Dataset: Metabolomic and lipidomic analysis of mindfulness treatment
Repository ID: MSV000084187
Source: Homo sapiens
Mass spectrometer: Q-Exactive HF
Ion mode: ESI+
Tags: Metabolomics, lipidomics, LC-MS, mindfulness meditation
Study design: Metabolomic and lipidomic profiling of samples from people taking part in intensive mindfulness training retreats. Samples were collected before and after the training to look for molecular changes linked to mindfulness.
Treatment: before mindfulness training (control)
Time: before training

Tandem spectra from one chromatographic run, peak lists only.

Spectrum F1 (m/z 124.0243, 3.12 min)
(101.009, 25)
(119.019, 100)
(124.024, 2)

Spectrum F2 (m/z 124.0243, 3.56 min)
(82.999, 1)
(83.061, 1)
(101.009, 24)
(119.019, 100)

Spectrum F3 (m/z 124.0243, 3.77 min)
(83.061, 1)
(101.009, 23)
(119.019, 100)
(124.025, 2)

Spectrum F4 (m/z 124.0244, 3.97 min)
(83.061, 3)
(101.009, 22)
(119.019, 100)

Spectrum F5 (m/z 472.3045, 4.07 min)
(55.993, 2)
(92.093, 2)
(150.180, 2)
(205.167, 2)
(206.792, 10)
(428.299, 3)
(446.312, 5)
(454.286, 10)
(472.300, 100)

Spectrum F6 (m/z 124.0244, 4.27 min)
(83.061, 2)
(100.025, 1)
(101.009, 23)
(119.019, 100)
(124.024, 2)

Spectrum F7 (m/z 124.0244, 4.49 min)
(82.998, 1)
(83.061, 1)
(101.009, 22)
(119.019, 100)
(124.025, 1)

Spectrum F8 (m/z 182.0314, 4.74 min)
(59.994, 12)
(71.028, 13)
(98.976, 84)
(99.979, 15)
(108.072, 12)
(116.986, 100)
(117.990, 68)
(123.092, 77)
(134.996, 64)
(136.000, 31)
(166.986, 29)

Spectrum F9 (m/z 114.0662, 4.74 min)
(73.047, 14)
(91.058, 9)
(96.081, 7)
(114.067, 100)

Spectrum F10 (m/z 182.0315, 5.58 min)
(98.888, 13)
(98.976, 79)
(99.979, 26)
(115.978, 12)
(116.986, 91)
(117.989, 16)
(123.092, 100)
(134.996, 26)
(166.985, 57)

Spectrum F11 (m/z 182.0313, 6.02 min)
(64.991, 21)
(98.975, 76)
(99.979, 29)
(116.986, 96)
(117.989, 31)
(123.091, 100)
(134.996, 38)
(136.000, 17)
(166.986, 75)

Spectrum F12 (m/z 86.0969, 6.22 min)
(57.058, 2)
(67.055, 1)
(69.071, 24)
(86.097, 100)

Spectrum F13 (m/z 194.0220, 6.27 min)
(58.066, 21)
(135.044, 100)
(151.908, 4)
(180.817, 4)
(194.022, 78)

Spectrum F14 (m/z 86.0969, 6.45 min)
(57.058, 3)
(69.071, 14)
(86.097, 100)

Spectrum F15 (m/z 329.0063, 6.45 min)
(104.993, 100)
(129.018, 8)
(208.075, 6)
(208.095, 23)
(247.004, 73)

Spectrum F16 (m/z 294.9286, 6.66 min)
(96.928, 4)
(114.893, 13)
(136.940, 100)
(145.205, 3)
(208.481, 5)
(208.506, 13)

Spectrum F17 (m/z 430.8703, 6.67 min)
(136.940, 100)
(158.964, 14)
(176.875, 19)
(178.873, 14)
(207.051, 5)
(207.075, 14)
(234.844, 3)
(234.917, 50)
(241.859, 3)
(300.208, 3)
(399.800, 3)

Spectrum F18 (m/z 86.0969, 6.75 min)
(58.066, 4)
(69.034, 5)
(69.071, 15)
(86.097, 100)

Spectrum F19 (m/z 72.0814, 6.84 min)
(53.039, 5)
(55.055, 71)
(56.050, 9)
(57.058, 35)
(70.066, 1)
(72.081, 100)

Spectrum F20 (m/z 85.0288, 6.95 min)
(57.034, 5)
(58.894, 2)
(68.050, 3)
(85.029, 100)

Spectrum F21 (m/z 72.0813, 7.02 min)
(53.039, 5)
(55.055, 88)
(56.050, 10)
(57.058, 44)
(72.081, 100)

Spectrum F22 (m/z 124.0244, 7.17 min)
(83.061, 1)
(101.009, 22)
(119.019, 100)

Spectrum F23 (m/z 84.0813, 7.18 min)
(56.050, 28)
(84.081, 100)

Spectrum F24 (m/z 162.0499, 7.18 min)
(58.066, 12)
(66.021, 10)
(73.085, 10)
(85.029, 12)
(88.039, 11)
(98.060, 10)
(103.039, 13)
(134.081, 18)
(138.992, 25)
(162.051, 100)

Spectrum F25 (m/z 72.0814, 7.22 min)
(53.039, 4)
(55.055, 52)
(56.050, 6)
(57.058, 29)
(69.051, 1)
(70.066, 1)
(72.081, 100)

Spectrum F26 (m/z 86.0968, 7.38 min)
(58.553, 3)
(69.071, 12)
(81.270, 3)
(86.097, 100)

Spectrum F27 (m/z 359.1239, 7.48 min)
(56.100, 5)
(64.487, 4)
(94.016, 5)
(128.953, 12)
(137.441, 5)
(139.227, 6)
(177.653, 5)
(207.729, 27)
(354.561, 5)
(359.124, 100)

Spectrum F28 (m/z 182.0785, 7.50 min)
(56.023, 21)
(59.037, 21)
(78.944, 26)
(166.986, 95)
(182.078, 100)

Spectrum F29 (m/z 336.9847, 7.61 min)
(59.019, 4)
(90.977, 10)
(104.993, 100)
(172.981, 10)
(180.789, 4)
(186.995, 62)
(254.983, 19)
(263.243, 4)
(268.998, 19)
(316.031, 4)

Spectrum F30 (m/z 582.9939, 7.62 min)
(90.977, 5)
(104.993, 100)
(128.953, 2)
(172.980, 9)
(186.995, 84)
(254.982, 24)
(268.998, 68)
(336.985, 2)
(351.000, 4)
(418.989, 10)
(433.005, 11)
(500.987, 3)

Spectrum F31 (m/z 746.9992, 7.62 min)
(90.977, 1)
(104.993, 100)
(128.953, 2)
(172.980, 7)
(186.995, 95)
(206.781, 3)
(254.982, 17)
(268.998, 83)
(336.985, 1)
(351.002, 7)
(418.989, 19)
(433.004, 34)
(500.992, 16)
(515.007, 14)

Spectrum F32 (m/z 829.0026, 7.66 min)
(90.977, 2)
(104.993, 100)
(172.979, 6)
(186.995, 98)
(254.983, 16)
(268.998, 96)
(351.000, 6)
(418.989, 8)
(433.004, 27)
(500.992, 19)
(515.008, 25)

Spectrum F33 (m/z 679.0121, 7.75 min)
(104.993, 100)
(186.995, 99)
(268.998, 94)
(351.001, 11)
(433.004, 46)
(515.008, 13)

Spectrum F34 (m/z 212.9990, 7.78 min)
(62.982, 28)
(71.037, 2)
(87.977, 12)
(88.076, 4)
(93.043, 3)
(103.901, 3)
(140.086, 2)
(182.134, 3)
(184.181, 3)
(212.999, 100)

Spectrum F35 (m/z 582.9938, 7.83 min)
(55.953, 1)
(56.913, 1)
(98.988, 2)
(104.993, 100)
(128.953, 9)
(172.980, 8)
(186.995, 69)
(206.780, 6)
(206.803, 3)
(254.982, 19)
(268.998, 61)
(351.001, 3)
(418.989, 12)
(433.006, 10)

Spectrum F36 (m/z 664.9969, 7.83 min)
(81.954, 2)
(104.993, 100)
(128.954, 15)
(164.190, 2)
(172.980, 5)
(186.995, 99)
(254.984, 19)
(268.998, 80)
(316.156, 2)
(332.782, 2)
(351.001, 5)
(367.424, 2)
(418.988, 20)
(433.003, 25)
(500.992, 5)

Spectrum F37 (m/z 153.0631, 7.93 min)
(111.045, 6)
(125.978, 7)
(136.051, 7)
(153.064, 100)

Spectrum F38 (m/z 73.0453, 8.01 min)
(56.050, 100)
(62.002, 3)
(64.067, 3)
(73.045, 20)

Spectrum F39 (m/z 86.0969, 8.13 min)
(58.066, 4)
(69.070, 12)
(86.097, 100)

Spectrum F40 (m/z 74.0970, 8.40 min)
(55.822, 1)
(56.050, 28)
(57.034, 5)
(57.046, 1)
(57.053, 2)
(74.097, 100)
